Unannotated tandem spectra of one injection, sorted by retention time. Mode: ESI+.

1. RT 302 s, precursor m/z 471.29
85.0835 52
86.0869 43
100.1024 64
115.1214 42
184.1786 55
286.2651 100
287.2682 47
304.2756 68
384.2329 87
402.2434 76

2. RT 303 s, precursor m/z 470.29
85.0835 63
99.0991 50
100.1025 54
183.1754 51
285.2619 100
286.2651 51
303.2722 65
383.2294 94
384.2331 51
401.2407 81

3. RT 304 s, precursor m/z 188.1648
81.0702 20
83.0857 25
93.0700 29
95.0856 25
97.0649 36
107.0856 37
111.1172 21
135.1170 100
153.1276 82
170.1544 23

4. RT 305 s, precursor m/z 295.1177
89.0599 39
149.0236 100
161.0600 20
189.0548 19
189.0913 13
203.1071 13
207.0653 28
231.1022 13
277.1460 15
295.1188 56

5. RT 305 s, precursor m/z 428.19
283.1331 29
301.1437 40
329.1385 49
333.1338 30
347.1497 66
365.1621 35
375.1443 78
379.1405 31
393.1562 100
411.1713 41

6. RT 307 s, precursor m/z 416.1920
275.1285 34
303.1234 38
317.1393 51
321.1339 39
335.1495 60
353.1605 46
363.1449 79
381.1169 38
381.1555 100
399.1694 39

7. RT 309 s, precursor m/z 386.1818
245.1175 23
273.1126 24
287.1281 32
291.1227 27
305.1385 53
323.1490 43
333.1335 61
333.1703 26
351.1443 100
369.1556 46

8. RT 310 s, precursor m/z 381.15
229.1227 33
257.1180 34
271.1334 36
303.1246 31
317.1396 50
335.1506 35
345.1342 42
349.1367 42
363.1464 64
381.1549 100

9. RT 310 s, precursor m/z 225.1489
85.0287 100
99.0442 37
107.0857 21
109.0650 12
123.0806 15
123.1170 62
167.1069 20
183.1383 16
207.1384 89
225.1487 30

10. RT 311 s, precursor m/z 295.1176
89.0598 45
189.0923 37
203.1065 51
217.1229 41
231.1011 40
231.1378 45
249.1114 37
259.1336 45
277.1455 45
295.1163 100

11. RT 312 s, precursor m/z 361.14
196.0968 9
226.0869 14
241.0979 29
268.0972 16
269.0923 17
287.1027 22
301.1180 22
311.1022 10
315.1316 12
361.1382 100

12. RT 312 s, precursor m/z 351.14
171.1174 30
227.1080 30
241.1228 30
259.1338 30
287.1284 42
287.1641 31
305.1392 42
333.1333 46
333.1727 33
351.1439 100

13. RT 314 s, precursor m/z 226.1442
93.0700 14
95.0856 21
107.0857 14
121.1014 13
135.1169 55
145.1013 26
163.1120 100
181.1225 22
194.1177 13
226.1432 26

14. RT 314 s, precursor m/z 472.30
100.1024 58
184.1784 56
185.1823 54
287.2681 100
305.2791 64
385.2367 93
403.2463 86
419.1773 64
437.1930 49
447.3459 58

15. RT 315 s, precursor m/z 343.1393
119.0858 2
133.0286 5
149.0236 42
173.0963 2
191.1066 2
193.0498 56
219.1017 2
247.0963 2
255.0865 21
281.1021 100

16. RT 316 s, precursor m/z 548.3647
81.0701 9
87.0442 14
89.0599 100
99.0806 19
117.0911 30
133.0861 76
143.1069 16
177.1124 20
187.1331 9
531.3382 14

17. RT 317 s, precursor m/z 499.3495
114.0916 42
129.0913 29
182.1542 24
206.1178 21
210.1493 100
224.1288 30
256.1542 27
337.2122 21
482.3225 40
499.3492 78

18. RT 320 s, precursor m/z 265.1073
149.0236 100
161.0601 6
189.0551 6
205.1221 9
207.0656 33
219.1374 5
233.0948 8
247.0958 6
247.1333 7
265.1074 35

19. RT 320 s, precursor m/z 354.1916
117.0912 31
273.1469 22
291.1591 23
301.1437 36
319.1175 25
319.1544 59
322.1285 21
337.1282 29
337.1650 100
354.1932 42

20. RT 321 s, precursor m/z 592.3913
81.0701 6
87.0443 14
89.0599 100
99.0806 26
133.0861 77
143.1069 5
177.1124 21
239.1492 6
283.1751 5
575.3648 23

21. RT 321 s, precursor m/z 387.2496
100.1122 19
111.0441 10
128.0707 11
182.1542 27
210.1492 100
228.1598 18
242.1754 19
337.2123 29
369.2392 25
387.2476 12

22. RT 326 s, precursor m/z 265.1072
149.0235 100
161.0601 4
173.0962 3
189.0548 5
205.0853 3
205.1219 3
207.0654 45
219.1378 3
247.1327 4
265.1071 23

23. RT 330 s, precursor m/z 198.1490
109.1013 4
110.0966 4
136.0216 2
137.0963 2
138.0914 3
152.1436 17
170.1541 3
180.1115 1
180.1385 59
198.1490 100

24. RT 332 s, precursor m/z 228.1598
81.0701 19
95.0493 15
123.1169 18
147.1170 100
157.1013 19
165.1277 54
175.1120 27
193.1225 28
211.1331 23
228.1590 24

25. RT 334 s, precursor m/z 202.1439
83.0857 11
97.1012 34
107.0856 30
124.1122 9
125.0962 52
135.0805 27
142.1228 14
152.1071 17
153.0911 23
170.1177 100

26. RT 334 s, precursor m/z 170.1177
79.0545 40
83.0857 58
97.1013 100
107.0856 93
124.1122 51
125.0962 98
135.0805 45
142.1228 34
153.0911 21
170.1177 73

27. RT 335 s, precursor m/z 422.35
128.1248 44
282.2604 48
300.2721 49
318.2828 100
332.2987 45
336.2932 67
350.3082 62
368.3190 53
387.1395 44
405.1511 45

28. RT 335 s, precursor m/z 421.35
113.1057 49
238.2089 54
269.1537 51
299.2660 49
317.2785 100
335.2907 63
349.3054 59
357.1702 69
385.1656 55
403.1818 75

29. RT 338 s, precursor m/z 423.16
171.1170 21
211.1127 22
313.1437 23
327.1611 30
341.1392 21
345.1348 21
359.1490 30
387.1384 24
405.1476 33
423.1610 100

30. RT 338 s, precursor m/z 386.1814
101.0599 53
287.1280 32
291.1228 35
305.1382 62
323.1491 46
333.1329 53
333.1698 34
337.1282 32
351.1439 100
369.1540 50

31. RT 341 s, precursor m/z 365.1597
89.0598 43
152.0707 48
255.1385 41
301.1149 41
301.1441 67
319.1553 40
329.1746 40
347.1497 63
347.1849 61
365.1580 100

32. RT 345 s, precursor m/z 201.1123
79.0545 5
81.0701 8
95.0856 17
105.0700 20
123.0806 88
133.0649 6
141.0913 4
151.0755 100
169.0869 4
183.1019 7

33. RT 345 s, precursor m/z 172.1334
81.0699 5
83.0855 4
91.0541 3
93.0698 3
95.0854 7
109.1010 100
111.0801 4
119.0854 9
137.0959 6
155.1065 21

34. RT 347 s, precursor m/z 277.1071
121.0285 100
121.0648 8
123.0441 19
135.0805 11
171.0806 7
183.0654 13
189.0911 16
217.0863 32
231.1018 21
259.0966 24

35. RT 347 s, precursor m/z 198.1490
81.0701 17
93.0700 26
95.0856 15
97.0649 21
107.0856 31
135.1169 85
152.1435 79
153.1275 37
170.1541 18
198.1490 100

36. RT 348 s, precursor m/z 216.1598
93.0700 5
97.0649 5
107.0856 6
135.1169 25
152.1435 22
153.1275 14
163.1119 4
170.1540 9
180.1384 9
198.1490 100

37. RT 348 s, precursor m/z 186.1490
91.0543 23
93.0700 21
95.0856 70
109.1013 78
119.0856 50
134.0965 14
136.1122 8
137.0962 92
154.1228 35
186.1490 100

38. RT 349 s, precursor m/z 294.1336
96.0809 23
121.0286 44
135.0807 12
155.0620 11
166.1228 100
217.0864 27
231.1013 17
259.0965 35
277.1069 25
294.1343 16

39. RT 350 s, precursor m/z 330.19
154.0960 61
155.0993 86
156.1026 46
172.1068 58
173.1100 90
174.1133 45
201.1048 90
202.1080 100
283.1843 45
312.1825 44

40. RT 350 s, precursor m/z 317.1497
136.0758 22
148.0758 81
166.0864 79
174.0915 12
176.0707 7
194.0813 100
229.1341 10
257.1292 6
271.1442 24
299.1387 16

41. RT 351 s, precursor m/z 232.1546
95.0856 5
97.0649 16
101.0962 15
113.0962 7
129.0911 100
155.1068 52
157.0862 23
165.0910 2
197.1174 6
215.1281 27

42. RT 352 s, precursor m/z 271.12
119.0857 5
140.1247 7
142.0977 100
151.0751 5
158.1354 12
179.0708 6
190.1616 10
199.1807 74
208.1722 6
239.0918 5

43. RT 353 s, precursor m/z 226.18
85.0834 8
96.0710 6
112.1023 10
113.1057 10
114.1180 18
115.1214 18
129.1370 12
140.1247 97
158.1354 100
190.1615 20

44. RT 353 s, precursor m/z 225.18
85.0835 8
86.0594 7
112.1024 12
113.1146 12
114.1181 20
128.1337 10
129.1371 8
139.1214 94
157.1321 100
189.1582 19

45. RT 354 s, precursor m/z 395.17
133.1012 31
229.1222 31
271.1332 33
285.1485 36
313.1435 31
317.1390 38
331.1538 54
359.1490 44
377.1592 69
395.1698 100

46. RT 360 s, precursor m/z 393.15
255.1382 18
259.1414 16
321.2966 16
329.1385 21
329.1753 16
357.1707 22
361.1258 18
375.1384 28
375.1855 30
393.1525 100

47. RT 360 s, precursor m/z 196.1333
105.0699 3
107.0855 2
122.0965 3
133.0647 2
150.0915 10
150.1278 3
154.0499 3
164.1070 5
178.1227 100
196.1333 99

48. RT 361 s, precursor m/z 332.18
238.1276 75
239.1308 56
240.1346 8
256.1382 50
257.1414 38
258.1454 6
282.1446 31
283.1182 7
300.1551 100
332.1835 13

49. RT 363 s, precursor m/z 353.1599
173.0966 37
187.1119 34
215.1071 37
229.1225 46
275.1282 44
289.1432 63
307.1547 41
317.1388 36
335.1489 64
353.1587 100

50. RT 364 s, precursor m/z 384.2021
285.1487 38
289.1433 33
303.1591 89
321.1698 87
331.1542 89
349.1277 35
349.1650 100
367.1373 32
367.1763 57
384.2032 100

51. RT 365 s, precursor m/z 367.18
95.0858 38
243.1379 45
257.1170 41
271.1332 41
285.1487 39
289.1434 40
303.1595 58
331.1539 54
349.1655 72
367.1745 100

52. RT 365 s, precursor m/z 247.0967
113.0598 91
121.0285 32
135.0805 99
159.0806 67
187.0755 100
188.0833 42
215.0704 64
219.1018 22
233.0811 28
247.0967 98

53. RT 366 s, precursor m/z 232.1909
88.0757 100
106.0863 17
109.1012 1
127.1117 2
171.1380 74
232.1906 29

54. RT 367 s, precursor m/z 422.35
100.1025 69
101.1058 62
183.1661 65
256.2542 73
257.2574 60
300.2723 64
332.2990 100
350.3088 86
368.3190 78
387.1862 68

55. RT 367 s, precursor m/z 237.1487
109.0649 5
121.0649 5
135.0806 5
137.0597 5
159.1171 24
163.0755 10
177.1275 9
181.0861 13
219.1380 11
237.1487 100

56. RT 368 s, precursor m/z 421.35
89.0598 87
99.0443 100
107.0856 69
123.0809 66
297.1497 56
311.1652 56
331.2942 54
343.1557 61
385.1641 70
403.1740 98

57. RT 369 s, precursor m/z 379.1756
164.0706 26
255.1387 19
269.1534 19
297.1481 20
301.1430 19
315.1595 32
333.1703 19
343.1544 26
361.1651 34
379.1746 100

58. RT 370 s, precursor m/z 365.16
119.0858 17
215.1277 100
255.1383 16
287.1278 15
301.1438 27
319.1544 16
329.1754 19
347.1490 29
347.1873 19
365.1584 57

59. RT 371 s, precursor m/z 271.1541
89.0599 39
91.0545 10
93.0700 21
121.0650 100
123.0805 9
133.0862 13
147.0804 9
165.0913 34
179.0705 8
193.0861 9

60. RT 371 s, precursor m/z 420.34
95.0493 75
99.0441 92
100.1025 60
254.2481 61
316.2762 84
330.2908 69
348.3023 69
385.1619 84
388.1995 99
403.1740 100

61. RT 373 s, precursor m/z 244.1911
81.0701 40
95.0856 23
107.0856 23
121.1012 24
133.1013 78
149.1326 25
163.1483 27
173.1327 47
191.1432 32
209.1538 100

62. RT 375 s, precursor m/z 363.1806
83.0493 26
257.1530 28
271.1691 25
285.1504 33
299.1655 45
317.1760 39
327.1604 36
345.1344 28
345.1726 53
363.1818 100

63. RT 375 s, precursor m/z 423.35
107.0857 88
135.0807 74
215.1077 78
299.1290 73
299.1649 77
327.1613 98
345.1348 76
359.1554 80
387.1810 94
405.1954 100

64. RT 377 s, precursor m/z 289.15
100.0669 11
101.0702 23
102.0735 10
109.0470 31
110.0504 100
111.0537 74
112.0571 14
162.0949 7
228.1239 14
257.1216 13

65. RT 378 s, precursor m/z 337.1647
101.0598 67
161.0964 32
171.1172 34
259.1329 41
273.1491 39
292.0188 36
301.1435 41
319.1545 72
320.0142 32
337.1644 100

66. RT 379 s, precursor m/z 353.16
133.1012 39
215.1074 40
229.1222 42
257.1166 44
271.1323 37
275.1278 36
289.1435 49
307.1534 51
335.1491 63
353.1582 100

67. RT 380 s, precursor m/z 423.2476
107.0856 10
135.0809 10
173.0964 12
215.1076 11
327.1596 9
341.1767 9
359.1876 11
387.1818 16
405.1942 15
423.2478 100

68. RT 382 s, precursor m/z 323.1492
149.0236 42
217.1222 33
245.1174 40
259.1333 41
259.1698 30
277.1437 33
287.1641 34
305.1384 50
305.1745 41
323.1479 100

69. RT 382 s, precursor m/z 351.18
109.0648 41
157.1012 39
159.1168 39
171.1171 40
273.1499 42
287.1650 50
305.1392 41
315.1602 46
333.1713 71
351.1813 100

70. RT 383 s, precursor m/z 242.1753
95.0856 27
119.0856 19
133.1013 18
161.1327 100
171.1170 24
179.1432 64
189.1275 39
207.1382 31
225.1487 23
242.1733 29

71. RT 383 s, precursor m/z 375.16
178.0862 9
227.1199 12
255.1133 45
273.1234 100
283.1077 40
301.1180 38
315.1326 12
343.1285 12
347.1600 27
357.1741 7

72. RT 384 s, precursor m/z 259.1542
83.0857 16
97.1013 68
107.0856 27
125.0962 100
135.0806 19
153.0912 17
171.1019 16
189.1123 44
203.1279 42
259.1540 55

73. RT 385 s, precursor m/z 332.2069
89.0598 51
91.0544 4
93.0700 16
121.0649 100
133.0861 36
147.0805 6
165.0912 44
177.1125 5
209.1174 19
315.1803 41

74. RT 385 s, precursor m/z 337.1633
101.0598 12
157.1016 10
171.1168 11
231.1378 12
245.1536 10
259.1328 10
273.1494 17
301.1434 12
319.1544 18
337.1641 100

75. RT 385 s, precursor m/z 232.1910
88.0758 57
106.0863 100
109.1012 2
127.1118 3
171.1380 33
214.1803 5
232.1903 13

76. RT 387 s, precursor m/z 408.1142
85.0286 11
103.0392 20
105.0701 4
113.0235 100
133.1013 5
173.0814 17
243.0501 18
327.1613 4
373.1622 7
391.1777 6

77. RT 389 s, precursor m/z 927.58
86.0867 59
100.1024 47
101.1057 49
158.1633 43
385.2364 53
386.2396 61
387.2424 55
403.2466 64
404.2506 100
405.2535 96

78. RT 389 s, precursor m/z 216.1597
81.0700 9
93.0699 9
97.1012 7
121.1011 43
138.1277 14
139.1117 37
149.0961 12
156.1384 10
166.1226 8
184.1332 100

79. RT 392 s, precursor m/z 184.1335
81.0701 29
93.0700 40
97.0650 17
97.1013 34
121.1013 92
138.1279 62
139.1119 60
149.0964 19
156.1385 57
184.1335 100

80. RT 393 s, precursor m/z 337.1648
119.0860 21
145.1016 24
231.1385 29
245.1535 24
259.1334 27
273.1492 35
291.1588 24
301.1434 27
319.1543 49
337.1638 100

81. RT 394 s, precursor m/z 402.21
275.1288 58
289.1436 63
298.1755 59
303.1597 62
307.1179 62
307.1538 60
317.1391 78
335.1495 61
349.1646 85
367.1775 100

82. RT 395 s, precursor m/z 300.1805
85.0285 10
99.0442 8
107.0856 10
113.0597 8
181.0863 18
205.1224 9
223.1334 34
225.1124 23
265.1436 40
283.1538 100

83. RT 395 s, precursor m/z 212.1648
81.0701 22
83.0857 30
93.0699 23
107.0856 20
149.1326 61
151.0679 26
166.1591 87
167.1431 21
184.1697 14
212.1646 100

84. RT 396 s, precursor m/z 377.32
89.0599 73
93.0699 53
121.0649 100
156.1470 65
157.1498 54
182.1536 80
183.1570 61
200.1646 95
201.1684 63
359.1829 49

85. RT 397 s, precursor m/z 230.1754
81.0701 5
83.0857 7
93.0699 5
107.0856 5
149.1327 19
166.1593 25
167.1432 8
184.1699 6
194.1540 7
212.1648 100

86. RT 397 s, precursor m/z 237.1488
121.0649 4
123.0806 5
135.0806 4
159.1171 22
163.0756 7
177.1269 7
181.0861 11
205.1341 6
219.1383 9
237.1486 100

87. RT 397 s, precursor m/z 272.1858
81.0701 10
111.0442 27
149.1328 10
167.1433 46
177.1276 12
195.1382 26
205.1226 18
223.1332 38
240.1597 58
241.1437 100

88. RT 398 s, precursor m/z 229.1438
95.0856 12
109.1013 100
119.0857 22
133.1013 9
137.0962 17
155.1068 14
165.0911 12
173.1174 27
179.1071 11
229.1431 44

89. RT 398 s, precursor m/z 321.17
95.0855 31
133.1014 21
143.0858 40
161.0963 77
243.1380 23
257.1538 35
275.1645 21
285.1492 23
303.1600 53
321.1702 100

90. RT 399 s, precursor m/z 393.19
119.0859 28
157.1012 28
269.1544 26
297.1490 26
315.1227 29
329.1755 29
333.1704 25
357.1709 31
375.1817 56
393.1902 100

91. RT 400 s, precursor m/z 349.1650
157.1018 20
225.1288 21
243.1389 23
257.1265 19
271.1331 20
285.1487 31
303.1591 43
331.1535 39
331.1912 32
349.1636 100

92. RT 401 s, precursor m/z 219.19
114.0817 16
114.1181 38
115.0850 15
115.1214 100
116.1248 61
142.1041 9
157.1599 8
183.1664 11
201.0905 9
201.1773 24

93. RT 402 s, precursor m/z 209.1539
84.9599 10
107.0856 11
109.0650 26
109.1013 100
121.1014 11
135.0807 14
149.0964 12
149.1326 11
191.1434 18
209.1527 11

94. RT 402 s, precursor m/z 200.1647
81.0700 36
91.0543 34
105.0699 19
107.0856 21
109.1012 34
123.1168 20
133.1012 59
151.1118 35
168.1384 27
200.1645 100

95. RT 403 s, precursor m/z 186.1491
79.0544 6
81.0699 100
85.0648 30
91.0541 12
107.0854 7
109.1011 14
123.1167 36
133.1010 32
151.1117 21
169.1222 15

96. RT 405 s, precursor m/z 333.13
107.0858 13
157.1016 13
227.1436 14
255.1376 18
256.0971 23
269.1544 18
287.1331 15
287.1648 15
315.1594 28
333.1321 100

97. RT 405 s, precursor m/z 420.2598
89.0599 53
93.0702 15
121.0650 100
133.0862 39
165.0914 45
177.1126 10
209.1176 19
385.1644 8
403.1761 11
403.2320 17

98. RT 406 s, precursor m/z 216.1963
81.0702 26
83.0858 45
95.0857 20
97.1013 33
107.0857 27
111.0806 16
121.1014 24
163.1484 100
181.1590 52
198.1856 24

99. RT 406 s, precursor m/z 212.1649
81.0701 81
93.0700 66
95.0856 23
107.0857 33
121.1013 25
135.1170 33
149.1328 100
159.1171 51
177.1276 27
195.1382 35

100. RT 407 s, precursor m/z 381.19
109.0652 40
217.1060 41
218.1117 43
257.1539 45
285.1484 45
303.1225 41
317.1747 43
345.1702 44
363.1814 60
381.1902 100

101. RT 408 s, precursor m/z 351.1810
135.0807 31
145.1020 31
159.1176 37
173.0963 31
187.1122 32
273.1500 37
287.1656 42
315.1604 35
333.1713 65
351.1809 100

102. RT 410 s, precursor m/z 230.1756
111.0806 6
119.0858 7
121.1013 25
135.1169 8
137.0963 33
149.1327 23
177.1277 40
195.1382 100
212.1652 7
213.1489 13

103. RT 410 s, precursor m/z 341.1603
133.0287 3
149.0236 47
154.1228 2
167.0341 5
193.0498 100
235.0967 3
253.1072 33
255.0864 20
279.1229 69
323.1506 3

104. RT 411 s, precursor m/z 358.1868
149.0235 30
167.0341 5
193.0498 100
253.1073 33
255.0864 31
265.1458 4
279.1228 91
309.1337 4
323.1492 11
341.1598 9

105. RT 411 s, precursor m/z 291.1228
121.0285 100
123.0441 20
135.0806 23
171.0806 10
189.0912 10
213.0913 16
217.0863 25
231.1019 18
245.1174 25
259.0966 17

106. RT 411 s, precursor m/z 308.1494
121.0285 100
123.0442 19
135.0806 30
197.0810 22
213.0913 19
217.0863 41
231.1019 36
245.1174 47
259.0966 37
291.1228 57

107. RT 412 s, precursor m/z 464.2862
89.0599 67
93.0701 17
121.0649 100
133.0861 44
165.0914 55
177.1121 17
209.1183 15
429.1887 10
432.2958 15
447.2600 16

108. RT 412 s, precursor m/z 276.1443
87.0442 26
155.0706 100
167.0707 15
173.0809 27
183.1017 37
227.1279 19
241.1076 14
244.0980 15
248.1267 14
259.1178 64

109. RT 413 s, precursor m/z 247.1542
83.0493 15
111.0442 100
115.0755 64
129.0548 39
143.0705 58
161.0813 52
187.1122 15
215.1282 15
229.1227 14
229.1442 13

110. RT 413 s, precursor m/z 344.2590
154.0960 8
155.0993 13
156.1030 6
186.1223 18
187.1258 26
188.1291 13
215.1209 14
216.1243 15
217.1272 6
344.2592 100

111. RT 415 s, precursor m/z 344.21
154.0961 31
155.0993 43
156.1027 23
186.1223 69
187.1257 100
188.1290 48
215.1208 51
216.1241 61
217.1274 24
283.1844 23

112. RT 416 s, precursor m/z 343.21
154.0961 42
155.0992 38
185.1191 44
186.1224 100
187.1257 84
188.1290 37
214.1174 46
215.1211 70
216.1240 43
282.1809 27

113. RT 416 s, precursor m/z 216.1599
86.0966 76
121.1013 3
128.1072 70
156.1384 3
163.1487 4
170.1178 100
174.1491 13
181.1587 3
184.1149 5
184.1337 6

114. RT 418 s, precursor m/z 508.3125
87.0444 11
89.0599 64
93.0702 21
121.0650 100
133.0861 50
147.0808 12
165.0913 48
177.1127 14
209.1173 17
491.2887 9

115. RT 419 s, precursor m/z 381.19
99.0443 58
131.0705 58
161.0962 49
285.1490 51
299.1645 51
303.1579 47
345.1685 49
349.1665 47
363.1816 65
381.1918 100

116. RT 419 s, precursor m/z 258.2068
81.0701 52
95.0856 63
107.0857 23
121.1013 35
135.1169 22
145.1013 22
147.1170 75
187.1484 54
205.1591 22
223.1697 100

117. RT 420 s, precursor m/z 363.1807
241.1750 5
255.1543 6
270.1722 71
271.1747 11
299.1702 100
327.1588 4
331.1968 39
345.1699 6
345.2097 4
363.1796 17

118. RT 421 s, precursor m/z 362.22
240.1711 7
241.1738 5
252.1432 3
254.1500 5
269.1689 82
270.1723 21
298.1671 100
313.1291 4
330.1941 47
345.1683 4

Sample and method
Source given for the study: environmental samples
Mass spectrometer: Q Exactive
Extract: solid-phase extraction (PPL)
Material: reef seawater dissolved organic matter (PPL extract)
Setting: coral reef, Moorea
Study: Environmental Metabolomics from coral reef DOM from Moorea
